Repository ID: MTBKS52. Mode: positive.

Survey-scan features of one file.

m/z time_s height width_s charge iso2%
186.419 1082 8.1e0 7 - -
100.930 1082 7.2e0 5 - -
149.951 1083 2.8e1 10 - -
509.713 1083 2.8e1 4 - -
184.977 1083 2.5e1 4 - -
185.921 1083 1.6e1 8 - -
160.974 1083 1.1e1 7 - -
365.801 1083 1.9e1 5 - -
117.962 1083 1.6e1 13 - -
185.911 1083 1.2e1 6 - -
202.009 1083 1.1e1 2 - -
334.864 1083 9.1e0 4 - -
297.881 1083 8.2e0 3 - -
454.776 1084 1.4e1 4 - -
206.429 1084 1.3e1 4 - -
289.888 1084 1.3e1 9 - -
143.038 1084 7.1e0 7 - -
143.958 1084 4.1e1 4 - -
138.996 1084 1.6e1 5 - -
129.955 1084 1.5e1 3 - -
263.863 1085 3.6e1 4 - -
136.459 1085 1.6e1 7 - -
525.705 1085 1.5e1 4 - -
176.970 1085 9.1e0 4 - -
201.003 1085 5.2e1 6 - -
275.891 1085 5.1e1 5 - -
375.798 1085 1.2e1 4 - -
598.653 1085 9.1e0 4 - -
146.970 1086 1.7e1 3 - -
257.883 1086 1.2e1 5 - -
153.948 1086 8.7e0 3 - -
245.857 1086 8.1e0 4 - -
256.886 1086 3.1e1 7 - -
163.940 1086 8.1e0 6 - -
112.020 1087 2.5e1 4 - -
238.369 1087 2.2e1 7 - -
270.886 1087 1.9e1 7 - -
414.736 1087 8.1e0 6 - -
276.896 1087 3.7e1 7 - -
156.970 1087 2.5e1 6 - -
125.963 1087 1.2e1 3 - -
288.887 1088 2.0e1 5 - -
217.852 1088 1.8e1 4 - -
180.983 1088 1.3e1 4 - -
483.712 1088 9.1e0 5 - -
115.968 1088 5.1e1 4 - -
101.970 1088 8.1e0 5 - -
244.869 1089 3.9e1 13 - -
291.863 1089 2.1e1 4 - -
238.938 1089 7.1e0 5 - -
131.972 1090 2.4e1 2 - -
247.865 1090 2.4e1 5 - -
264.865 1090 1.5e1 4 - -
234.934 1090 1.3e1 3 - -
103.956 1090 8.1e0 3 - -
263.866 1090 4.8e1 5 - -
235.873 1090 1.7e1 6 - -
365.792 1090 1.0e1 7 - -
147.963 1091 1.9e1 3 - -
163.943 1091 1.1e1 3 - -
217.859 1092 1.4e1 3 - -
305.895 1092 2.5e1 6 - -
108.964 1092 1.3e1 5 - -
218.869 1093 1.7e1 7 - -
110.519 1093 1.4e1 7 - -
144.985 1093 1.2e1 4 - -
365.792 1093 1.0e1 7 - -
157.973 1093 9.1e0 5 - -
330.793 1093 8.1e0 4 - -
256.888 1094 2.4e1 4 - -
236.935 1094 1.0e1 4 - -
318.798 1095 1.8e1 4 - -
158.001 1095 1.0e1 5 - -
410.776 1095 9.1e0 3 - -
111.522 1095 7.1e0 7 - -
171.993 1095 1.7e1 6 - -
156.963 1095 1.6e1 5 - -
115.969 1096 4.0e1 11 - -
276.898 1096 2.6e1 7 - -
217.854 1096 1.8e1 9 - -
131.971 1096 1.7e1 4 - -
100.927 1096 1.3e1 5 - -
318.790 1097 1.8e1 4 - -
512.806 1097 1.0e1 3 - -
391.277 1097 7.1e0 4 - -
100.507 1098 1.9e1 6 - -
169.972 1100 1.0e1 4 - -
149.944 1100 9.1e0 5 - -
111.019 1100 2.5e1 8 - -
117.938 1102 3.3e1 7 - -
137.964 1103 9.1e0 5 - -
145.931 1103 4.6e1 4 - -
263.866 1104 3.7e1 6 - -
102.090 1104 1.6e1 9 - -
163.937 1104 1.4e1 4 - -
105.963 1104 6.1e0 3 - -
218.863 1104 6.1e0 4 - -
303.881 1105 1.9e1 5 - -
363.787 1106 2.4e1 4 - -
288.901 1106 7.1e0 2 - -
100.930 1106 1.2e1 4 - -
241.887 1107 2.1e1 5 - -
111.021 1107 1.0e1 9 - -
160.991 1107 8.1e0 4 - -
171.993 1107 6.1e0 5 - -
287.885 1107 2.5e1 6 - -
235.863 1107 1.7e1 5 - -
142.961 1108 5.0e1 22 - -
107.952 1108 2.2e1 11 - -
406.793 1109 1.2e1 4 - -
303.885 1109 1.3e1 3 - -
140.992 1109 1.0e1 6 - -
131.975 1109 8.1e0 4 - -
144.975 1109 7.4e0 7 - -
103.958 1109 6.1e0 7 - -
305.909 1111 8.1e0 6 - -
110.012 1111 7.1e0 5 - -
241.882 1111 2.4e1 5 - -
512.814 1111 1.3e1 5 - -
193.917 1111 1.2e1 6 - -
276.895 1112 1.0e1 2 - -
116.950 1112 8.1e0 6 - -
163.939 1112 1.2e1 5 - -
114.963 1113 2.3e1 3 - -
263.868 1114 3.0e1 5 - -
154.999 1114 2.7e1 6 - -
145.927 1114 2.9e1 4 - -
201.005 1115 1.3e1 4 - -
111.970 1116 1.6e1 4 - -
117.933 1116 4.1e1 6 - -
114.967 1117 2.2e1 5 - -
262.865 1118 1.5e1 3 - -
139.961 1119 4.3e1 11 - -
107.956 1119 2.0e1 6 - -
235.870 1119 1.3e1 4 - -
156.966 1119 8.1e0 3 - -
107.949 1119 1.8e1 6 - -
136.957 1119 9.1e0 4 - -
135.944 1120 4.6e1 15 - -
246.862 1120 3.7e1 9 - -
155.002 1120 2.5e1 11 - -
100.934 1120 2.5e1 15 - -
195.914 1120 1.1e1 3 - -
112.971 1120 7.1e0 3 - -
137.964 1121 1.0e1 6 - -
263.859 1122 2.3e1 5 - -
186.952 1122 2.4e1 4 - -
107.952 1123 2.1e1 5 - -
184.985 1123 1.4e1 5 - -
101.964 1123 9.1e0 4 - -
258.888 1124 3.1e1 8 - -
107.950 1124 2.1e1 4 - -
145.932 1124 4.5e1 5 - -
144.963 1125 1.6e1 5 - -
140.986 1125 7.9e0 4 - -
246.859 1126 2.3e1 5 - -
142.962 1128 3.1e1 18 - -
116.947 1128 1.0e1 7 - -
140.957 1129 1.3e1 4 - -
139.020 1130 8.1e0 3 - -
146.938 1131 2.8e1 15 - -
137.970 1131 6.1e0 5 - -
126.951 1132 6.3e0 3 - -
139.960 1132 2.3e1 5 - -
159.962 1133 2.1e1 4 - -
101.967 1133 9.1e0 9 - -
263.863 1133 1.8e1 5 - -
115.961 1133 8.6e0 8 - -
155.000 1134 2.0e1 6 - -
143.958 1135 4.3e1 16 - -
100.931 1135 2.2e1 19 - -
102.091 1136 1.9e1 8 - -
145.929 1138 5.1e1 18 - -
140.959 1139 9.3e0 4 - -
159.965 1141 1.9e1 4 - -
184.989 1141 9.1e0 9 - -
139.966 1142 2.6e1 6 - -
144.954 1142 1.1e1 5 - -
217.856 1142 6.1e0 4 - -
139.961 1143 1.8e1 8 - -
114.950 1143 7.5e0 5 - -
146.940 1144 2.9e1 9 - -
107.953 1144 2.4e1 14 - -
453.784 1144 1.3e1 7 - -
235.867 1144 9.9e0 5 - -
157.965 1144 9.1e0 4 - -
102.086 1145 1.4e1 4 - -
182.959 1145 8.1e0 3 - -
102.094 1145 1.8e1 6 - -
195.913 1145 1.4e1 12 - -
144.964 1145 1.3e1 5 - -
116.949 1146 8.9e0 4 - -
185.984 1147 9.1e0 5 - -
139.020 1147 7.0e0 4 - -
143.958 1149 3.9e1 10 - -
146.935 1149 2.3e1 5 - -
258.886 1149 1.9e1 5 - -
149.946 1149 9.1e0 4 - -
107.950 1150 2.2e1 6 - -
142.966 1151 2.3e1 5 - -
